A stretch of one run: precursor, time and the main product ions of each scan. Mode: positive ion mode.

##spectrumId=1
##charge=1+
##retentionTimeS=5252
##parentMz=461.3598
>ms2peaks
85.1046:43, 99.0627:47, 113.0512:7, 141.0962:97, 148.9987:11
155.0814:71, 156.2047:1, 167.0652:7, 205.2553:1, 232.2712:2
288.3488:8, 289.1428:100, 301.0462:1, 302.2758:8, 303.1706:82
307.1404:47, 308.8602:1, 321.2452:41, 327.3312:1, 376.1214:1
401.2559:3, 402.1494:1, 403.1979:3, 404.3269:1, 443.2959:4
444.4167:3, 452.9482:2

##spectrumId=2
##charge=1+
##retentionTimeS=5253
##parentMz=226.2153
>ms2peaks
58.0108:11, 99.1108:5, 100.1166:66, 108.0337:4, 123.0743:2
126.1705:5, 127.0047:3, 137.0336:2, 141.1346:15, 141.8894:7
147.1802:4, 150.1235:7, 151.1726:6, 153.1101:2, 157.1512:5
168.0590:25, 169.1541:26, 171.1830:2, 180.2313:74, 181.0748:3
184.0958:14, 184.9646:8, 186.0104:6, 191.1535:2, 194.2001:8
198.1420:3, 208.2289:100, 209.2634:49

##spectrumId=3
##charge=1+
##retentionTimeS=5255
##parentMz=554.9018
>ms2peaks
253.9706:2, 265.3315:2, 287.1123:3, 305.2300:4, 312.6928:3
315.2992:3, 337.2685:5, 354.3797:6, 371.2871:4, 404.8580:2
412.6967:3, 414.1112:2, 429.1421:4, 438.5309:2, 457.3953:5
468.4620:6, 469.2908:8, 470.4118:21, 473.3694:2, 480.3771:5
493.4890:2, 495.3656:7, 504.6168:3, 525.2392:2, 536.0007:2
536.7305:38, 537.9296:100, 545.6559:8

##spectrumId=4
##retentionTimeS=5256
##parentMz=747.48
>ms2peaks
184.0916:5, 301.1871:22, 463.3556:1, 469.3311:100, 471.3859:1
606.6547:7, 649.6454:1, 662.4382:1, 687.5731:2, 702.1019:1
704.7260:1, 729.9301:5, 730.8755:3, 739.5569:1

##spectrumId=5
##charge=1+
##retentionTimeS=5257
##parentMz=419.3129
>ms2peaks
71.0648:8, 85.1068:21, 127.1496:86, 148.9818:20, 167.0530:9
237.1875:3, 247.2925:5, 258.9535:3, 261.0735:36, 262.2422:3
275.1783:100, 279.2293:18, 289.1495:10, 293.2104:33, 307.2810:13
320.3514:4, 335.3031:5, 359.0112:4, 360.8974:8, 362.1171:6
363.1801:4, 365.4098:4, 373.2703:6, 375.2584:6, 381.2657:4
401.4446:40, 402.4000:5, 408.1212:4

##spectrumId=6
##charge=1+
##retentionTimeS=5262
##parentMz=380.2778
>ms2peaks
83.1104:6, 100.1376:8, 101.1237:11, 108.0244:20, 149.1055:23
153.0769:28, 179.0713:13, 189.0712:19, 199.2377:8, 211.2305:10
227.2468:7, 245.0803:16, 265.1563:14, 277.3306:6, 288.3241:11
293.0327:24, 295.0836:15, 296.3108:15, 299.3247:10, 316.1964:9
321.2685:30, 322.2033:14, 334.1024:22, 336.2764:12, 338.0613:17
352.2565:22, 362.3461:100, 363.1964:58

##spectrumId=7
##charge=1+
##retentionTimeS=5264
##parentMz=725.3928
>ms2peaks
332.0397:8, 340.0471:29, 351.3532:100, 364.3270:19, 365.3549:30
368.6725:10, 387.4383:10, 452.5153:6, 569.6370:6, 581.4711:9
585.2404:7, 601.6282:6, 605.8021:14, 608.7685:94, 627.6257:27
639.6042:11, 640.3433:14, 641.1252:8, 644.3791:6, 664.4919:7
665.5530:7, 666.6395:98, 667.5856:8, 689.7004:8, 706.4057:8
707.6628:54, 708.6022:71, 715.7980:6

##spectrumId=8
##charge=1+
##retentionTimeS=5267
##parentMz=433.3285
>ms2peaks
127.1158:67, 141.1220:87, 149.0248:17, 155.1035:1, 166.1216:1
167.1528:3, 249.0767:3, 272.9859:2, 275.0804:100, 275.9708:3
287.9670:7, 289.1425:90, 289.8723:2, 293.0903:23, 301.0677:2
307.2528:21, 319.1002:2, 321.0318:9, 322.9517:10, 345.3137:1
373.3427:3, 374.3385:1, 375.2221:2, 388.1555:1, 415.4337:9
416.4484:6

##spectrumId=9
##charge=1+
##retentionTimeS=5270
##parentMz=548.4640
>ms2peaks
179.0425:15, 229.1540:15, 295.0874:18, 301.1743:23, 309.2462:20
310.2099:15, 311.3588:15, 319.1663:19, 371.1575:20, 377.3434:18
379.1547:14, 402.3575:15, 431.0545:14, 434.3280:15, 436.4163:22
472.1719:17, 475.2718:19, 488.2382:23, 489.3036:42, 490.3546:50
491.2224:17, 504.5567:19, 513.4795:41, 515.7689:15, 521.4337:24
530.6354:73, 531.3942:100, 541.0173:17

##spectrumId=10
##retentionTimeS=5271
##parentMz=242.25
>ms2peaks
98.1275:3, 101.1321:38, 124.0021:3, 131.1349:2, 143.0859:73
166.1780:1, 181.0905:6, 182.0111:100, 183.0258:58, 190.0104:1
196.1924:26, 197.0692:7, 198.0913:6, 199.0797:12, 200.0013:19
211.0203:6, 224.1633:20, 225.1287:37

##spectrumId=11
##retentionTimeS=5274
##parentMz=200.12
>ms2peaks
98.1069:64, 114.0798:28, 140.1565:53, 154.1292:88, 156.0766:13
159.0039:34, 173.1862:6, 182.1848:90, 183.1405:100

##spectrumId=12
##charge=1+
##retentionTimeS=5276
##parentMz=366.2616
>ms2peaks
97.9708:31, 169.7893:30, 197.0596:100, 223.9911:33, 272.9758:41
286.0186:41, 321.2970:58, 322.3885:35, 360.9043:32

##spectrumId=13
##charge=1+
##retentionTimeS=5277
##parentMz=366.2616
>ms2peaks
111.1127:4, 123.1141:4, 133.1153:5, 169.1269:8, 181.1846:7
183.9307:3, 193.1959:5, 197.2141:6, 209.0516:17, 248.1711:3
264.1662:6, 266.1049:8, 281.2066:20, 282.1644:19, 284.0094:8
286.8340:11, 292.3217:11, 296.3679:9, 305.1796:7, 306.3141:35
308.2628:7, 309.1543:72, 323.2071:6, 330.3715:11, 331.3631:17
340.2227:11, 348.3732:100, 349.4122:89

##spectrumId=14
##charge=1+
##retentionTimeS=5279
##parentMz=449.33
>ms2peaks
99.1255:19, 142.1284:85, 143.1795:17, 149.0283:8, 150.1889:3
167.0790:2, 179.2214:2, 239.1727:2, 263.2315:2, 289.3105:24
290.1554:82, 291.1436:100, 292.1751:3, 293.3043:2, 304.1571:2
305.3355:2, 308.3014:41, 309.3219:28, 313.2459:2, 332.1172:2
365.0686:4, 389.4536:7, 393.0342:3, 405.0347:2, 408.3391:2
431.4655:17, 432.3979:4, 433.1237:2

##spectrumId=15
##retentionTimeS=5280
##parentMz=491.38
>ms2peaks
141.0988:11, 186.9630:17, 223.1219:10, 270.0255:49, 283.0724:12
289.3450:16, 305.0390:14, 307.1217:14, 321.2100:29, 329.1902:11
334.2847:10, 365.2123:16, 366.2615:24, 379.1919:18, 380.8083:14
392.1805:13, 393.3007:29, 406.6920:19, 417.2654:12, 431.6591:60
432.4330:9, 433.7086:29, 434.3211:18, 435.2790:34, 473.4633:100
474.3865:82, 475.1976:23, 483.0697:52

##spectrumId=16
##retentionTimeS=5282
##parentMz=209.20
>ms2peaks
133.0569:1, 139.1522:10, 149.0529:100, 152.1237:2, 167.0257:54
168.0858:2, 191.0754:82

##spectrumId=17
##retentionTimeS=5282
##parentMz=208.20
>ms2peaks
182.1891:100

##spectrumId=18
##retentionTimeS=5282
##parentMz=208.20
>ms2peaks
124.0967:3, 124.9820:5, 133.8933:4, 135.0021:4, 149.1022:100
150.0502:4, 167.0459:38, 167.9922:10, 180.2004:24, 182.1479:82
191.0916:38

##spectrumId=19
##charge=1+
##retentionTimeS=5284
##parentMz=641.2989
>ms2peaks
255.2849:2, 267.2809:60, 273.0771:2, 284.2661:3, 297.2375:2
325.0728:1, 340.0081:25, 381.0953:2, 385.8670:2, 391.2395:2
413.1832:2, 441.3138:2, 453.4838:1, 465.1976:3, 471.0068:1
495.1102:2, 524.6040:1, 549.0363:2, 551.4028:1, 556.4608:4
572.7643:2, 581.2077:3, 583.5298:2, 585.5265:1, 599.4955:1
622.0009:2, 623.0102:10, 624.2295:100

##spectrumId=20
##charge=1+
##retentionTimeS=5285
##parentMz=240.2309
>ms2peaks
56.0662:2, 67.0738:4, 71.0305:2, 83.0100:4, 99.1359:3
101.0522:5, 136.1736:10, 140.1636:3, 141.1378:11, 145.1015:2
159.0787:3, 164.0456:6, 168.2152:5, 169.1605:15, 177.0107:6
178.0966:5, 179.0012:2, 180.0832:90, 181.1219:66, 182.0600:100
194.1610:78, 195.1891:9, 197.0849:5, 204.2462:13, 207.0159:18
212.2080:15, 222.1780:49, 223.2475:35

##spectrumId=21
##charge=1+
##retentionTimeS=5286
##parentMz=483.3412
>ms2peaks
171.0727:20, 212.8242:15, 253.2610:12, 309.2608:12, 329.3134:96
330.3130:29, 343.3476:57, 381.4665:15, 399.2657:22, 423.3816:21
439.4980:14, 441.4612:17, 465.2443:39, 466.1809:100, 475.2643:15

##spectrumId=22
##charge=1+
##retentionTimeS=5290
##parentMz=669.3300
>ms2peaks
295.2520:100, 311.2968:4, 314.2412:2, 322.0257:2, 339.9439:45
383.2538:2, 412.9938:3, 423.3631:4, 429.0695:2, 436.1537:5
441.3430:3, 461.2016:2, 468.3468:2, 523.4042:4, 527.2432:3
552.1548:3, 552.7673:9, 563.8197:2, 564.6274:3, 574.8733:3
585.1576:3, 593.5687:2, 611.2902:4, 632.7533:3, 647.8838:5
650.8714:20, 651.7274:32, 652.3935:98

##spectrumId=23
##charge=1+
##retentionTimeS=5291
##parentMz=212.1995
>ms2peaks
57.9543:41, 73.0020:7, 83.0081:4, 126.1681:27, 127.1650:6
136.1015:14, 141.0635:100, 150.1474:9, 152.0792:53, 154.1914:5
166.0959:46, 171.0394:5, 176.1966:7, 177.1324:5, 177.9870:5
195.2198:31

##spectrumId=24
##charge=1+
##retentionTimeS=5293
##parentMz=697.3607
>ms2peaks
181.2193:2, 298.3125:2, 305.3551:18, 311.2173:15, 323.3054:100
339.9553:27, 409.7146:2, 425.0550:3, 430.1385:2, 452.3630:3
470.5161:2, 479.3332:2, 552.6419:5, 559.9294:2, 573.5056:3
577.7686:3, 580.5684:8, 595.2725:2, 599.5875:6, 604.0135:3
611.1814:3, 612.4451:5, 638.2444:3, 639.1119:5, 652.5380:7
678.3590:4, 679.3983:23, 680.2801:74

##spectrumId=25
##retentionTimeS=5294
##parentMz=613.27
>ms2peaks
111.0280:4, 238.1842:5, 239.2988:31, 265.1133:5, 284.1245:6
311.2364:8, 324.2924:5, 340.0852:16, 343.1010:5, 356.2538:5
357.2454:13, 358.0013:13, 423.4516:4, 455.1061:5, 470.4939:4
482.3198:4, 483.4786:4, 496.8687:7, 527.8660:10, 529.2894:5
554.8701:8, 568.9575:6, 578.7145:4, 580.6674:5, 593.9644:4
594.7312:11, 595.6344:42, 596.3336:100

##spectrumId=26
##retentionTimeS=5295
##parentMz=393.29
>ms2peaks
72.0389:4, 113.1227:19, 115.1083:9, 137.1773:3, 143.1170:3
148.9884:64, 149.9481:49, 151.0229:28, 167.0992:15, 168.1057:6
169.0439:9, 199.0415:3, 221.1496:3, 239.0818:4, 263.1570:11
279.1001:4, 280.1527:47, 281.2179:100, 300.3521:3, 307.3597:3
309.3578:9, 333.3264:6, 345.2154:3, 347.0269:3, 358.3057:3
361.1846:4, 375.2406:30, 376.3369:82

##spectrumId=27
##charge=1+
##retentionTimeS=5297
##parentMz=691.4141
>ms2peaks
169.0787:1, 217.1727:1, 301.2607:24, 403.2477:1, 413.3089:100
420.2961:1, 487.5972:1, 533.5215:2, 560.4581:1, 565.7596:2
577.1725:1, 604.6271:1, 606.3701:2, 607.4127:4, 615.7244:1
625.4403:1, 664.7481:2, 669.4383:1, 673.6469:4, 674.7543:5
683.3757:1

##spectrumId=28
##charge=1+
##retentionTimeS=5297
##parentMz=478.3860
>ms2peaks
94.8945:4, 102.1271:8, 119.8873:4, 167.9926:18, 171.0395:4
243.0552:4, 245.8911:5, 263.8994:8, 304.9023:29, 322.9122:20
360.8363:40, 369.7800:4, 418.8561:6, 419.8504:100

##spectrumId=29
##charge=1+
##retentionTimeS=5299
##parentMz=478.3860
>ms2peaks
99.1326:9, 168.0797:11, 170.2048:10, 179.0775:12, 272.1909:9
284.0812:15, 296.2908:8, 307.3042:12, 334.7590:10, 343.1495:8
347.3083:10, 366.0310:9, 391.6931:7, 394.4548:9, 396.0836:10
401.3667:12, 416.7827:10, 420.0158:30, 421.1216:17, 433.4968:23
434.1205:10, 437.0367:10, 442.4470:13, 443.3661:15, 447.3850:15
460.3548:100, 461.4229:48, 462.3080:20

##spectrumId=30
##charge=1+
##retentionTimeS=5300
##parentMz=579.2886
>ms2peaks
239.2459:1, 301.1217:100, 519.4200:2, 561.6084:2, 562.6329:9
570.9846:2

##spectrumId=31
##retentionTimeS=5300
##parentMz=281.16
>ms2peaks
101.0061:11, 128.8734:9, 149.0223:50, 150.0259:100, 151.0274:62
207.1740:11, 214.9957:11, 264.2347:13, 281.1585:19

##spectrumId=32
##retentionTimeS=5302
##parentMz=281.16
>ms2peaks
131.1105:1, 149.0556:6, 149.9865:11, 151.0103:13, 205.0401:23
206.0757:43, 207.0825:100, 221.1752:1, 235.2133:1, 239.0751:2
240.0270:1, 253.0350:2, 263.2436:16, 264.2257:7

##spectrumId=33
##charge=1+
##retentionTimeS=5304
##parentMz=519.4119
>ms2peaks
164.9726:22, 193.1534:23, 227.2279:16, 245.1696:15, 277.2682:20
281.3366:29, 328.2111:26, 343.2194:20, 345.0401:17, 345.7583:21
349.8994:19, 379.4485:18, 402.9636:22, 403.9812:42, 405.2345:13
431.4354:34, 432.6798:12, 434.0222:34, 435.4102:48, 440.2420:20
448.2505:14, 459.4664:70, 461.2923:23, 462.5674:29, 483.4745:19
494.3950:20, 501.6060:79, 502.9849:100

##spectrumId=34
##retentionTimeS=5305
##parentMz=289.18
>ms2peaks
89.0611:2, 101.0282:3, 105.0453:28, 105.9716:85, 108.0261:3
121.0925:4, 123.0215:7, 124.1188:4, 125.0840:5, 143.1820:12
157.0603:5, 159.0769:6, 161.1429:8, 175.1356:6, 189.0449:4
191.0945:4, 205.1117:5, 227.2253:21, 228.9892:100, 230.1566:31
230.8649:5, 231.9893:3, 233.2704:7, 247.2474:19, 248.8156:4
261.2427:6, 271.2331:67, 272.2673:17

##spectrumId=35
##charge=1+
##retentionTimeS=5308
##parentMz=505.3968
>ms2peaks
125.1041:10, 155.1132:7, 157.0370:8, 167.1568:11, 174.1699:9
232.9356:6, 235.1634:9, 243.0431:8, 271.2759:7, 319.1131:7
323.1888:7, 333.8502:13, 359.3097:10, 385.4355:17, 386.3291:6
397.3267:6, 404.4821:7, 405.1305:6, 420.0989:19, 428.1636:10
446.2948:6, 447.3099:39, 475.9231:9, 478.5589:7, 487.7667:100
488.7704:31, 497.1846:90, 498.2157:15

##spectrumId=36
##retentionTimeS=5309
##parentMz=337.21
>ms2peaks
95.1082:11, 146.9668:4, 149.0746:7, 167.0506:2, 195.0438:6
197.0935:6, 201.0255:2, 217.9310:3, 219.2321:5, 224.1877:6
225.2343:6, 234.1642:6, 263.2431:6, 277.1390:9, 277.9387:5
279.1767:3, 294.1170:14, 301.2287:13, 302.1781:3, 305.1479:2
309.3130:7, 319.3235:100, 320.3985:9

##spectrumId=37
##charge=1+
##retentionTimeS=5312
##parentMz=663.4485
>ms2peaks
551.3099:14, 607.3702:100, 608.3712:1, 646.7077:4

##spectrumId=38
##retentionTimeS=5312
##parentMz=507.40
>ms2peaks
92.0234:59, 98.0769:64, 105.9822:64, 123.0398:58, 191.1062:100
210.8212:66, 216.8127:53, 254.9427:52, 262.9133:59, 271.0426:68
281.1016:69, 354.0140:60, 439.3863:52, 441.2066:68

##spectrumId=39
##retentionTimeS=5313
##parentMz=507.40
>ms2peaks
193.0905:16, 221.7679:13, 225.0408:12, 253.0980:23, 265.2372:14
270.2268:20, 282.7815:13, 293.2806:21, 311.8564:21, 370.8435:55
372.2807:15, 375.0562:13, 391.8713:16, 394.0052:16, 395.1387:51
396.1982:24, 410.4807:13, 422.4085:16, 423.3992:24, 440.0342:14
447.2296:84, 448.2551:78, 449.2137:47, 449.9385:16, 451.2089:15
489.6644:100, 490.4187:93, 498.9449:64

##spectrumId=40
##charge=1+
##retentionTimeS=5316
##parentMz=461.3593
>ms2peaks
85.0994:46, 99.0858:46, 141.1006:86, 149.1201:10, 167.0260:2
289.1872:100, 300.8173:2, 303.1215:86, 303.7783:1, 307.1996:45
321.2192:41, 326.0512:1, 343.2533:2, 376.1166:1, 403.3687:3
405.2392:1, 418.5059:2, 419.2827:1, 420.1018:1, 443.4913:6
444.5009:2, 445.9515:2

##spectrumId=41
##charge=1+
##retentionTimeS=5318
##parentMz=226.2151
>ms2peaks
58.0716:25, 72.1000:39, 98.0145:2, 114.0139:2, 123.1506:4
128.1643:7, 138.1642:17, 140.1478:31, 141.1303:20, 141.9384:3
151.8574:27, 153.0701:5, 164.1583:17, 166.0770:68, 171.1060:2
180.1628:77, 181.1170:5, 182.2039:2, 183.1243:3, 184.0872:1
185.1640:16, 186.0510:8, 190.2334:4, 202.9395:1, 208.2288:100
209.1866:27

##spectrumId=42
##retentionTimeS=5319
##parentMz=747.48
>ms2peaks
184.0563:1, 301.1077:19, 377.7366:1, 469.3247:100, 491.4694:1
496.4264:1, 606.6476:5, 631.3635:1, 649.6198:1, 650.5623:2
687.5793:2, 689.5854:1, 697.4422:1, 729.3016:1, 730.4316:3

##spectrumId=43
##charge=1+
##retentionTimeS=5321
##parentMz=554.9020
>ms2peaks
242.2235:2, 253.9913:2, 270.2664:4, 283.0981:2, 297.3394:4
313.1076:2, 345.2444:2, 354.4079:2, 383.3805:2, 423.1463:3
451.2482:2, 468.6967:3, 469.4305:6, 470.2978:28, 471.2802:2
486.2537:2, 490.3867:2, 494.3917:3, 496.4558:3, 497.4723:7
508.5542:2, 511.0596:5, 512.1768:2, 518.5933:2, 536.6821:24
537.7674:100, 538.5489:3, 545.9800:3

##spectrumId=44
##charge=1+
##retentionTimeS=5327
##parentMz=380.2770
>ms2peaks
92.9078:3, 107.9991:31, 115.0704:3, 149.0646:3, 240.1150:10
243.1425:3, 249.0057:4, 257.0121:8, 279.3351:9, 281.1051:6
288.3114:9, 291.3163:4, 295.1979:15, 296.2708:8, 303.2662:10
304.9833:9, 320.3043:20, 321.3029:11, 322.1790:11, 323.1479:15
324.3466:21, 332.2214:12, 336.1084:12, 338.3835:4, 345.1475:10
348.3238:9, 362.3156:100, 363.1910:34

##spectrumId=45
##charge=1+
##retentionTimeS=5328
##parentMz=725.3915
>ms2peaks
273.7466:5, 333.3296:29, 340.0541:15, 351.2873:100, 352.2469:7
364.3659:34, 365.2512:22, 423.2018:10, 470.4153:7, 542.5769:12
578.0101:5, 580.8673:13, 594.7823:23, 600.6265:5, 608.7847:39
627.5736:48, 631.4591:8, 637.3918:10, 640.4454:16, 665.4849:9
666.5690:70, 667.5010:11, 668.4519:9, 673.0466:12, 682.5149:6
706.9033:30, 707.7322:36, 708.4533:64

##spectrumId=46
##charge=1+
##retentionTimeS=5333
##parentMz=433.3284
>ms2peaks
82.9759:2, 85.0957:45, 99.1052:19, 141.0980:64, 149.0673:20
167.0694:2, 261.1548:2, 275.1053:100, 275.7123:2, 289.0580:94
293.1098:23, 307.1939:25, 320.9841:5, 322.8947:5, 345.2612:3
363.0752:1, 373.1156:3, 375.3879:5, 387.3845:2, 389.1367:2
390.3055:1, 410.1902:1, 415.2809:6, 416.2791:4

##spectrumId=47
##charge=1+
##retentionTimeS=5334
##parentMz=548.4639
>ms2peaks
196.0964:8, 226.9345:8, 298.1912:13, 313.3729:17, 365.2792:10
400.4615:9, 402.1322:12, 405.1487:16, 418.3033:8, 431.1977:23
434.3625:13, 460.3433:12, 461.3394:10, 465.1759:21, 476.5305:16
485.3815:12, 487.7259:8, 488.6933:27, 490.8419:22, 503.4287:12
513.3962:17, 521.5568:15, 522.3720:9, 530.6213:90, 531.5203:100
532.2445:16, 539.3718:12, 540.6675:28

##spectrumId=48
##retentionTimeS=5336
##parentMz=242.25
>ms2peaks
59.0494:3, 60.0631:4, 142.0010:1, 143.1575:50, 144.0061:2
154.1951:3, 156.1070:7, 158.1563:3, 161.1202:4, 164.0078:5
166.8522:1, 169.0639:5, 182.0292:89, 183.1325:17, 184.1243:100
187.1176:3, 196.1966:30, 197.2055:8, 200.0319:6, 206.1683:8
207.2394:2, 213.9915:1, 224.1559:35, 225.1816:38, 225.9238:5

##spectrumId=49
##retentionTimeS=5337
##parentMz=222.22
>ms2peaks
117.1292:11, 163.0832:24, 165.1921:25, 179.9543:94, 181.0121:50
182.0761:100, 187.1914:21, 195.1030:18, 204.2122:59, 205.0800:65
207.0475:28

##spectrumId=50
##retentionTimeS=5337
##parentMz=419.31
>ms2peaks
91.9829:3, 134.0340:3, 141.0719:3, 149.0225:23, 220.8971:3
360.8370:100

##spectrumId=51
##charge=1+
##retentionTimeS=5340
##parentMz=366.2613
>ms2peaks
142.8877:21, 197.0582:100, 321.2937:36, 366.2576:63

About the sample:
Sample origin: Homo sapiens
Acquired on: LTQ Orbitrap Velos
Run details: material: primary human microvascular endothelial cells; treatment: mock infection; extract: MPLEx chloroform phase (lipids); method: lipidomics, positive mode, HSS T3 column, LTQ Orbitrap Velos; time: 12 h
Data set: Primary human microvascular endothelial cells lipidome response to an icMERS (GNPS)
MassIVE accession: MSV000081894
